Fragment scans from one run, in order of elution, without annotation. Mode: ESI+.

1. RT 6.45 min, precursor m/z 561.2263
102.063  7
109.843  6
116.920  8
146.029  7
181.049  7
207.939  5
254.041  6
276.805  7
292.951  6
292.992  6
293.172  100
294.173  35
295.173  6
363.310  6
382.852  6
390.130  7
427.891  6
478.485  7
499.606  6
529.274  6
548.820  7
558.984  9

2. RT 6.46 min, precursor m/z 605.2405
132.983  62
136.084  67
162.968  65
172.066  64
180.987  50
221.084  61
240.856  50
244.047  55
293.159  61
296.343  50
335.219  62
337.094  83
337.185  100
339.180  56
371.155  67
372.164  61
378.813  53
447.203  50
504.811  64
531.653  55
549.328  55
588.138  61

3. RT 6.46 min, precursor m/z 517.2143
143.018  62
166.935  71
181.810  62
186.086  78
220.076  73
231.984  67
250.180  64
262.875  69
263.201  87
288.982  75
306.139  91
332.284  78
336.111  93
371.228  58
406.193  78
424.883  65
445.017  60
459.193  58
481.992  89
483.746  91
503.314  100
517.210  78

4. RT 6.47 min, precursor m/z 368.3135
97.097  37
105.032  43
105.069  36
117.142  45
134.071  41
182.803  5
217.090  31
254.283  47
255.283  11
256.300  100
257.300  21
268.977  31
293.172  34
324.327  63
325.319  53
327.069  34
330.150  34
348.171  35
351.134  29

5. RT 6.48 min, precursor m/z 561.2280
137.058  39
179.115  24
191.076  33
226.129  26
242.930  25
251.845  24
253.737  30
271.067  40
283.176  30
287.158  29
287.232  44
293.173  100
294.168  30
297.235  34
333.184  34
340.214  28
361.832  26
417.226  27
457.106  39
526.102  25
559.168  34
559.587  36

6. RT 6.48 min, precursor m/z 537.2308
120.986  58
143.015  96
144.999  94
159.087  77
177.128  85
203.055  81
224.092  60
232.919  79
241.087  71
244.128  100
291.009  92
293.179  81
323.058  79
334.177  87
358.199  85
366.370  75
371.159  62
395.878  92
442.095  77
467.263  62
534.319  65
535.294  65

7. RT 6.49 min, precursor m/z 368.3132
109.097  59
129.067  67
134.946  68
139.037  54
152.069  81
156.178  86
170.940  60
185.037  79
206.121  67
208.106  57
213.068  41
256.302  100
324.320  51
325.330  48
346.224  70

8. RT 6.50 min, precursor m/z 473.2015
154.041  100
160.945  56
163.118  71
179.070  67
215.924  94
240.924  70
301.868  56
313.098  56
315.144  65
325.768  57
333.254  57
342.170  97
349.060  46
351.156  75
371.171  49
387.230  44
426.904  54
451.130  59
461.303  57
464.364  68
467.324  43
471.342  56

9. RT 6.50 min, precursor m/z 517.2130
133.029  59
143.015  85
158.964  78
161.028  72
174.865  78
179.027  70
195.913  61
228.966  61
237.099  76
246.120  93
252.142  69
262.121  83
268.944  74
271.041  70
291.230  100
315.186  72
371.154  61
380.935  59
389.242  59
415.078  87
425.840  61
442.376  69

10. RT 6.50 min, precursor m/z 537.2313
133.098  53
147.104  26
173.112  55
175.029  61
175.951  55
177.120  60
187.064  73
191.109  47
226.968  81
241.118  86
244.144  55
250.769  100
294.008  86
304.186  48
309.170  87
352.833  40
371.147  65
431.051  53
473.349  52
474.276  52
534.316  44
534.604  76

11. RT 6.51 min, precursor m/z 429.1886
136.042  42
165.012  75
173.133  60
199.093  67
241.223  63
244.269  48
249.991  18
311.294  73
312.293  100
374.237  51
385.935  22
399.028  48
404.206  60
406.928  12
407.084  43
426.966  37
427.295  31

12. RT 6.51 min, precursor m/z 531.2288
105.002  100
140.139  75
151.079  72
177.022  75
195.106  68
206.158  57
227.199  64
255.229  66
259.947  74
294.193  68
311.259  68
315.911  100
319.050  70
365.145  68
387.230  79
407.719  51
409.163  53
421.297  55
471.299  68
482.386  72
515.745  91
529.354  70

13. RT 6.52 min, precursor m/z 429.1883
126.033  34
126.971  26
129.994  35
171.010  29
177.083  34
247.161  32
261.027  28
276.233  41
294.862  40
309.282  34
311.298  100
312.299  37
325.161  27
330.180  33
357.676  38
358.083  55
359.259  29
361.336  35
368.408  36
377.022  36
384.030  47
406.005  34

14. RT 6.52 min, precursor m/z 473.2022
109.108  70
116.055  81
135.009  83
161.056  94
166.155  100
172.118  98
179.078  85
184.889  66
219.118  64
236.162  92
267.110  92
294.117  66
303.170  62
370.362  72
371.175  72
374.988  94
384.326  75
385.186  94
387.144  68
406.691  66
452.319  66
462.094  77

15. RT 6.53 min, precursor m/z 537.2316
123.044  90
182.116  22
206.087  100
243.874  75
269.859  57
293.173  59
296.124  63
300.076  75
315.370  10
326.113  45
348.146  51
351.127  69
352.949  63
371.164  51
376.246  57
385.165  76
495.306  61
534.296  51

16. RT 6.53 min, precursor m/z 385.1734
98.048  100
109.062  52
109.102  26
150.864  50
153.043  63
153.060  87
163.141  70
181.045  93
182.052  72
223.167  83
233.099  72
272.921  80
303.794  83
314.149  98
375.447  89
383.254  48

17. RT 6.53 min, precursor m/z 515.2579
136.033  43
143.016  100
155.056  42
156.953  54
159.062  49
215.136  46
226.959  48
263.118  52
267.969  49
271.162  63
276.097  44
277.116  57
285.155  58
285.179  60
314.195  55
343.110  43
347.181  50
371.157  45
388.159  46
389.268  65
446.391  43
491.327  43

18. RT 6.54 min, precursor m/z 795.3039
193.929  66
317.211  75
329.237  93
362.927  73
364.898  70
369.203  58
371.158  100
403.938  68
419.237  54
435.679  54
457.102  75
460.820  64
506.844  59
545.260  54
554.758  68
585.001  59
590.357  68
655.186  64
677.689  70
727.433  68
764.487  86
791.500  56

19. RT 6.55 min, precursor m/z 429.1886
123.117  84
138.985  80
158.972  91
169.022  70
171.907  87
220.996  52
240.908  52
252.098  80
283.333  45
310.136  50
311.290  46
317.080  89
317.112  62
324.315  100
329.746  41
362.249  45
364.176  41
382.245  86
391.149  54
404.963  48
412.305  66
414.324  75

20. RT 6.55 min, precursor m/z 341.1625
105.037  55
135.006  90
165.018  85
220.083  100
320.078  25

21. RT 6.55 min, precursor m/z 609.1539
145.131  60
177.128  83
183.087  76
202.152  64
240.094  67
251.195  71
272.990  76
294.845  75
322.908  62
331.882  59
371.153  62
383.842  60
427.706  62
472.134  65
509.284  60
520.402  84
554.805  100
571.420  67
571.886  71
606.320  83
606.359  76
606.398  67

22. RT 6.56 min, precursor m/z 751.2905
129.047  86
135.002  67
151.954  74
175.097  72
226.881  63
274.011  67
279.168  63
315.175  82
354.664  61
362.847  98
366.877  79
369.130  68
371.182  70
397.207  88
399.200  100
535.097  65
611.275  75
633.118  79
679.431  74
684.738  68
749.499  96
749.559  82

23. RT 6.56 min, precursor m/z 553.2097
119.957  43
151.070  42
155.009  33
155.056  39
185.077  37
196.055  32
309.194  34
311.993  38
313.181  100
315.190  46
334.199  27
334.741  34
337.120  41
414.762  28
483.313  31
493.257  30
509.361  34
550.612  32
551.266  35
551.362  48
551.402  34
551.626  38

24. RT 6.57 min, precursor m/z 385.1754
109.068  74
110.972  23
135.048  62
139.119  32
163.116  34
167.108  53
181.050  82
199.056  52
204.083  85
208.026  48
233.947  51
251.153  49
253.015  40
294.852  26
301.716  7
309.201  100
324.343  45
325.323  38
331.200  58
337.372  47
370.056  34
371.036  21

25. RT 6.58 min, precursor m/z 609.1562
188.024  60
233.013  92
264.003  92
275.898  75
285.014  92
311.273  81
327.235  58
341.265  69
355.785  79
367.884  60
371.159  81
389.101  58
458.933  75
461.688  60
482.421  63
522.971  100
566.193  56
584.756  81
591.102  85
597.243  75
605.594  67
606.481  63

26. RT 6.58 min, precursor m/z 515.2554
106.944  30
115.017  48
132.047  50
143.011  65
149.017  36
158.107  36
202.103  39
226.951  53
230.133  78
246.179  44
257.850  48
279.078  42
286.195  33
342.260  100
348.212  31
371.151  22
398.302  31
425.322  30
433.260  24
463.254  34
472.293  32
513.353  28

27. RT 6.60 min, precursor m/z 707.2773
140.076  88
165.018  68
197.983  82
206.765  80
251.128  72
269.124  100
311.157  80
312.285  86
326.915  90
350.888  82
358.207  100
367.850  74
371.159  88
374.391  100
387.141  76
421.359  94
546.185  72
560.294  72
587.396  68
605.448  72
647.364  90
697.127  82

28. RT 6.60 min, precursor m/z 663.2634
133.982  62
135.006  51
144.095  49
156.953  57
196.133  68
212.206  48
226.953  61
297.235  90
307.130  60
309.209  91
377.169  53
377.266  53
388.222  100
400.924  45
463.160  56
484.254  62
496.267  73
509.833  61
523.485  47
587.001  74
594.562  64
640.455  64

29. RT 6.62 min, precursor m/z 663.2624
144.980  94
152.045  85
196.939  85
226.893  79
252.869  68
264.097  68
265.956  81
306.206  83
320.905  75
325.226  72
377.238  70
414.401  75
427.883  72
440.198  62
481.259  100
489.198  68
514.819  83
534.098  91
535.332  85
539.387  68
545.357  66
581.037  75

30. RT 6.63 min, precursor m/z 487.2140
96.865  100
121.065  55
122.065  55
123.119  62
166.864  62
191.065  37
194.112  46
224.099  51
230.904  46
239.992  63
282.985  60
289.145  63
312.152  51
327.095  57
345.244  55
359.251  43
410.763  71
425.162  35
460.773  57
468.482  46
476.507  45
485.359  38

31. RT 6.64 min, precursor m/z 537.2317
119.089  97
177.109  80
179.155  55
184.889  67
197.971  47
217.131  100
257.131  85
262.021  57
280.813  57
283.166  53
287.155  78
309.199  70
320.858  65
367.228  48
371.151  78
371.213  62
415.274  48
451.172  70
483.051  53
534.374  45
535.239  48
535.332  50

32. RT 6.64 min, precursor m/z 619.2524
199.101  75
202.053  76
209.121  73
242.973  65
247.893  56
289.216  62
306.244  60
318.989  63
346.788  57
348.149  79
354.675  70
358.674  56
361.230  62
488.287  71
512.573  84
518.352  65
524.816  57
533.358  63
544.874  63
547.497  62
601.932  75
617.406  100

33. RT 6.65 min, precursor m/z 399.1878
111.006  87
119.052  78
136.081  100
184.893  100
189.084  91
228.085  93
283.263  65
287.111  91
299.673  28
306.129  93
311.294  63
365.327  76
378.035  63

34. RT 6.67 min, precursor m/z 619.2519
175.142  74
199.099  56
233.908  48
240.957  56
242.970  74
244.135  80
255.198  51
287.263  52
288.124  51
319.217  49
347.919  100
376.153  45
389.246  55
414.284  54
437.255  46
446.211  58
473.835  48
536.212  46
538.408  74
551.122  52
576.464  55
579.330  84

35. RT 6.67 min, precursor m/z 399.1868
105.067  78
115.954  73
129.020  86
133.103  73
186.181  80
189.021  78
191.010  65
210.109  100
218.259  53
256.111  65
260.300  10
273.807  16
283.270  78
296.279  71
311.185  22
311.296  55

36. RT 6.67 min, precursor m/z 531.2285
96.958  35
105.005  100
125.955  62
197.068  62
230.940  46
312.817  37
317.200  49
346.784  27
349.179  40
377.242  31
386.279  46
429.301  37
432.879  39
471.165  45
473.254  36
474.294  42
483.497  29
487.883  29
488.657  37
494.756  37
501.303  46
529.381  30

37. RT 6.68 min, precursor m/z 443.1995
101.903  39
109.102  84
142.943  86
151.971  65
163.118  65
165.929  25
180.113  100
189.155  86
208.135  94
220.937  90
281.106  74
313.292  65
331.052  55
343.704  47
357.142  90
385.173  67
403.862  98

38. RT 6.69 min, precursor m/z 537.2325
190.095  75
195.033  100
217.115  93
220.972  75
226.126  91
231.164  82
235.123  59
245.137  59
262.111  66
271.811  63
282.277  91
286.171  84
292.039  70
302.165  66
309.807  77
369.208  63
369.351  59
447.481  61
481.163  61
528.519  66
534.406  88
535.276  61

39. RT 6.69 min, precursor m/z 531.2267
95.916  58
104.996  90
134.078  67
143.014  100
171.060  81
186.917  62
193.062  54
260.972  92
324.340  60
328.147  92
345.814  62
363.120  81
387.661  69
417.262  90
436.963  56
463.271  83
467.293  75
505.209  88
511.195  94
528.519  67
529.412  69
531.222  69

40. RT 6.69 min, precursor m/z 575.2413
135.110  72
142.069  86
149.019  64
186.940  58
218.915  74
224.936  72
256.917  82
303.059  62
308.904  82
309.180  58
371.174  56
393.210  88
393.897  84
407.164  52
412.366  68
434.052  48
452.788  62
456.527  64
464.231  72
464.270  46
566.662  40
572.633  100

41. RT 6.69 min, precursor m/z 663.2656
215.153  70
231.055  82
243.141  58
253.144  100
297.238  53
329.236  75
349.175  54
365.156  44
371.163  61
395.233  49
398.894  88
403.974  65
501.361  82
504.136  44
555.972  61
569.399  61
595.071  54
595.231  49
603.348  49
605.339  63
658.971  60
659.374  63

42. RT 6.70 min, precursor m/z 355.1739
113.081  83
135.004  94
138.125  100
143.079  92
156.980  81
164.915  90
259.120  65
292.039  23
303.363  10
307.136  92

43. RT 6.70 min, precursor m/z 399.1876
184.890  75
222.113  93
283.257  100
311.280  73
348.417  83
361.219  50
397.333  73

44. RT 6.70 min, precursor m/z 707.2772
115.070  58
136.928  41
244.832  40
318.822  36
319.021  34
350.344  43
353.173  41
357.164  26
371.170  100
385.982  43
397.865  34
398.099  63
457.382  58
510.691  25
516.722  52
535.253  37
538.407  29
598.986  40
603.392  24
686.176  23
698.961  48
705.517  37

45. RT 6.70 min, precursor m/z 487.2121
132.078  52
147.115  72
199.082  80
231.109  56
232.867  72
239.785  50
241.137  67
250.110  56
259.078  38
266.278  61
268.197  70
292.999  41
307.161  47
351.220  58
357.149  100
374.233  45
376.176  78
459.436  50
471.182  61
482.084  52
484.420  47
485.363  69

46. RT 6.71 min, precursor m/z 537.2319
135.942  80
185.164  82
249.909  65
250.948  80
253.734  61
265.139  67
270.052  67
297.358  92
302.068  67
302.923  98
312.032  59
313.281  86
322.160  82
323.164  100
340.923  61
369.193  74
371.175  67
399.124  59
414.150  78
489.347  80
524.879  63
535.340  78

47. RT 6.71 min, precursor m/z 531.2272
99.115  64
117.097  49
140.111  61
186.983  61
289.168  76
312.299  34
313.077  15
315.257  59
334.006  46
366.008  39
375.196  37
388.983  42
425.314  41
474.536  66
482.377  41
487.359  69
497.131  78
516.866  47
527.298  54
528.277  100

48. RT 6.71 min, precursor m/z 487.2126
161.063  50
165.079  52
179.789  43
184.890  83
252.859  50
278.005  83
286.124  65
305.162  55
322.854  95
327.937  63
355.368  45
376.156  53
377.783  40
378.205  73
393.344  98
419.240  55
437.192  50
455.244  48
481.162  52
482.451  100
484.289  63
487.214  67

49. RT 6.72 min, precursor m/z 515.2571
105.003  38
115.021  42
137.098  51
143.015  100
143.033  44
144.018  34
184.890  43
199.070  53
225.886  36
226.012  24
251.169  24
276.106  26
279.021  17
288.921  4
319.779  17
329.218  28
346.780  24
357.115  25
358.855  32
465.780  34
512.342  26

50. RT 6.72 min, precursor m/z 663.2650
153.001  72
158.966  94
189.131  72
311.087  76
311.290  72
311.937  100
327.837  69
335.145  61
359.885  59
371.151  76
383.135  69
399.900  70
420.035  69
436.967  93
487.553  87
503.930  65
511.559  63
546.282  61
559.121  76
599.560  65
602.351  67
621.383  61

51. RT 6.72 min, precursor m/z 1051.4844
107.963  5
128.950  7
158.966  7
212.000  7
258.217  5
265.969  5
369.206  5
371.166  5
391.148  6
400.226  6
415.232  6
505.956  6
528.103  6
537.389  100
537.774  5
538.397  31
539.393  16
549.795  7
621.780  6
760.775  6
806.574  6
982.530  5

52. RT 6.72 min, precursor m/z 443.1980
105.894  10
117.071  94
119.002  61
141.955  73
160.909  20
171.002  67
181.118  84
185.890  61
197.093  63
228.117  71
261.129  73
289.161  63
290.812  47
311.160  100
324.232  59
341.008  47
357.152  53
367.117  73
383.210  75
390.747  37
394.826  49

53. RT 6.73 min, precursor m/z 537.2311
138.067  87
155.063  96
184.890  73
186.887  67
189.046  71
199.090  71
235.884  46
299.990  100
326.213  75
334.818  73
343.228  88
346.791  71
350.161  65
369.210  67
385.169  60
386.358  58
418.731  65
445.209  77
451.037  54
499.806  67
534.411  81
535.308  92

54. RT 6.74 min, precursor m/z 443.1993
172.084  55
181.024  57
203.100  36
220.189  100
233.883  82
255.130  84
261.137  77
276.106  82
279.191  89
295.180  95
300.258  82
311.289  86
313.302  75
354.779  75
358.406  73
379.716  66
385.169  66
386.400  66
395.027  68
427.434  55
440.231  55

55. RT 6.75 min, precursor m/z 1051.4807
128.950  7
190.856  6
211.259  6
295.268  7
379.243  8
386.169  6
452.026  6
459.274  7
476.454  8
501.240  7
510.888  6
524.678  6
537.394  100
537.913  6
538.394  37
539.391  22
566.927  6
589.346  8
660.392  10
698.140  6
734.104  6
761.116  6

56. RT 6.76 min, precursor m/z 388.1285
96.079  39
106.073  49
111.041  48
120.081  39
121.103  51
122.074  34
122.096  32
123.112  35
125.997  48
131.090  37
132.076  32
133.090  43
148.114  53
149.093  66
167.105  34
176.107  66
194.116  93
212.125  54
216.097  87
276.119  100
350.381  43
368.392  32

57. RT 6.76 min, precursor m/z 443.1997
156.079  88
163.108  77
220.904  69
229.156  100
260.750  85
261.129  90
297.334  10
310.259  81
330.107  31
345.236  81
359.156  60
360.209  67
364.654  54
376.361  54
382.330  65
408.881  92
412.325  29
434.213  94
438.041  29

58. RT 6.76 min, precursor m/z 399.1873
249.158  90
263.253  72
276.709  70
283.256  74
310.315  74
311.290  32
342.225  100
344.745  80
375.300  32
395.407  34

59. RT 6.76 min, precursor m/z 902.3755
137.130  6
194.115  17
195.122  7
213.132  8
225.002  7
226.943  7
252.116  6
276.119  9
277.119  6
292.219  7
328.222  6
385.183  11
388.244  100
389.249  35
390.246  24
443.079  8
529.765  8
537.389  30
538.390  15
630.226  7
648.199  7
899.577  7

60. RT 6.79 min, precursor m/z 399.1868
135.117  85
167.989  49
181.864  70
188.057  70
222.088  45
263.815  77
271.119  87
272.330  72
281.076  28
283.273  62
295.245  72
301.135  72
302.214  100
311.287  77
338.297  91
397.448  17

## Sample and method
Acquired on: maXis
Run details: run type: standard; material: natural product library compound MLS001158986; method: Bruker maXis qTOF, positive ESI, C18 reversed phase LC-MS/MS
Study: NIH Natural Products Library
MassIVE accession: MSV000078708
